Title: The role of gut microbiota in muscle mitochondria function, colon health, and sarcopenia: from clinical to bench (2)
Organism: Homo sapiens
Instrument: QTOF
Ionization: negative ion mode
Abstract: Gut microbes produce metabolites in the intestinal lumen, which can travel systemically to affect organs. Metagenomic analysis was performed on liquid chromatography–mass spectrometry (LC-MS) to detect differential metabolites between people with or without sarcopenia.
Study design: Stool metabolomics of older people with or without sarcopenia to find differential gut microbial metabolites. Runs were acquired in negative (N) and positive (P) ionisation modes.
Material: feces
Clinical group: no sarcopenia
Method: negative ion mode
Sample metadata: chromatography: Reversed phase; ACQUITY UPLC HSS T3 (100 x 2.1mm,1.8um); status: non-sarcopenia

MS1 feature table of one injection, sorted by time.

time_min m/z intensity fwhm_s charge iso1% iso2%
0.84 176.056 8.2e2 3 - - -
0.84 190.071 8.0e2 3 - - -
0.84 218.066 8.0e2 3 - - -
0.84 308.098 7.4e2 3 - - -
0.84 117.020 6.7e2 4 - - -
0.84 160.062 6.7e2 4 - - -
0.84 216.089 6.6e2 2 - - -
0.84 309.083 6.5e2 2 - - -
0.84 276.073 6.3e2 2 - - -
0.84 191.021 6.3e2 3 - - -
0.84 228.057 5.7e2 3 - - -
0.84 359.073 5.5e2 2 - - -
0.84 156.031 5.4e2 3 - - -
0.84 291.072 5.3e2 2 - - -
0.84 226.074 5.0e2 2 - - -
0.84 237.061 4.8e2 2 - - -
0.84 256.089 4.5e2 6 - - -
0.84 386.094 4.2e2 3 - - -
0.84 127.040 4.1e2 3 - - -
0.84 353.108 4.0e2 2 - - -
0.84 325.113 3.9e2 2 - - -
0.84 182.046 3.4e2 2 - - -
0.84 239.064 3.4e2 2 - - -
0.84 156.066 3.3e2 2 - - -
0.84 87.046 3.2e2 2 - - -
0.85 221.067 1.3e3 4 - - -
0.85 175.026 1.3e3 3 - - -
0.85 317.098 1.3e3 2 - - -
0.85 173.046 1.3e3 5 - - -
0.85 85.030 1.2e3 4 - - -
0.85 427.124 1.2e3 3 - - -
0.85 421.182 1.2e3 2 - - -
0.85 219.051 1.2e3 3 - - -
0.85 289.140 1.1e3 2 - - -
0.85 87.009 1.1e3 4 - - -
0.85 290.088 1.0e3 3 - - -
0.85 271.082 1.0e3 4 - - -
0.85 140.083 9.8e2 2 - - -
0.85 261.062 9.8e2 3 - - -
0.85 129.020 9.4e2 3 - - -
0.85 274.094 9.3e2 3 - - -
0.85 242.070 9.1e2 3 - - -
0.85 228.098 9.1e2 2 - - -
0.85 131.035 8.8e2 3 - - -
0.85 227.066 8.7e2 3 - - -
0.85 280.101 8.6e2 2 - - -
0.85 306.083 8.2e2 3 - - -
0.85 275.082 8.1e2 3 - - -
0.85 259.082 7.9e2 3 - - -
0.85 235.081 7.9e2 3 - - -
0.85 246.064 7.9e2 4 - - -
0.85 421.074 7.6e2 2 - - -
0.85 314.053 7.4e2 3 - - -
0.85 350.109 7.3e2 3 - - -
0.85 176.936 7.3e2 2 - - -
0.85 278.088 7.1e2 2 - - -
0.85 262.093 7.0e2 3 - - -
0.85 277.093 6.8e2 2 - - -
0.85 115.041 6.7e2 5 - - -
0.85 205.035 6.6e2 3 - - -
0.85 207.051 6.5e2 3 - - -
0.85 293.087 6.4e2 2 - - -
0.85 222.064 5.9e2 2 - - -
0.85 321.082 5.4e2 6 - - -
0.85 155.010 5.3e2 2 - - -
0.85 225.007 5.2e2 3 - - -
0.85 307.102 5.1e2 3 - - -
0.85 199.037 4.9e2 3 - - -
0.85 391.135 4.8e2 2 - - -
0.85 238.072 4.8e2 2 - - -
0.85 247.046 4.7e2 2 - - -
0.85 254.067 4.6e2 11 - - -
0.85 429.137 4.3e2 2 - - -
0.85 143.035 4.2e2 3 - - -
0.85 153.030 4.1e2 2 - - -
0.85 198.041 3.7e2 2 - - -
0.85 286.098 3.7e2 2 - - -
0.85 224.092 3.1e2 2 - - -
0.86 159.030 1.3e3 3 - - -
0.86 202.071 1.1e3 4 - - -
0.86 232.083 1.1e3 2 - - -
0.86 152.986 1.1e3 3 - - -
0.86 215.057 9.5e2 2 - - -
0.86 203.056 9.5e2 3 - - -
0.86 287.078 9.3e2 4 - - -
0.86 135.013 8.2e2 3 - - -
0.86 187.026 7.5e2 2 - - -
0.86 321.050 7.2e2 2 - - -
0.86 247.082 7.1e2 2 - - -
0.86 214.072 7.1e2 3 - - -
0.86 346.055 6.6e2 2 - - -
0.86 167.021 5.8e2 2 - - -
0.86 225.051 5.6e2 2 - - -
0.86 224.056 5.4e2 3 - - -
0.86 273.037 5.0e2 5 - - -
0.86 303.074 4.3e2 2 - - -
0.86 111.046 4.1e2 3 - - -
0.86 234.098 4.0e2 2 - - -
0.86 237.088 3.8e2 2 - - -
0.86 212.057 3.8e2 3 - - -
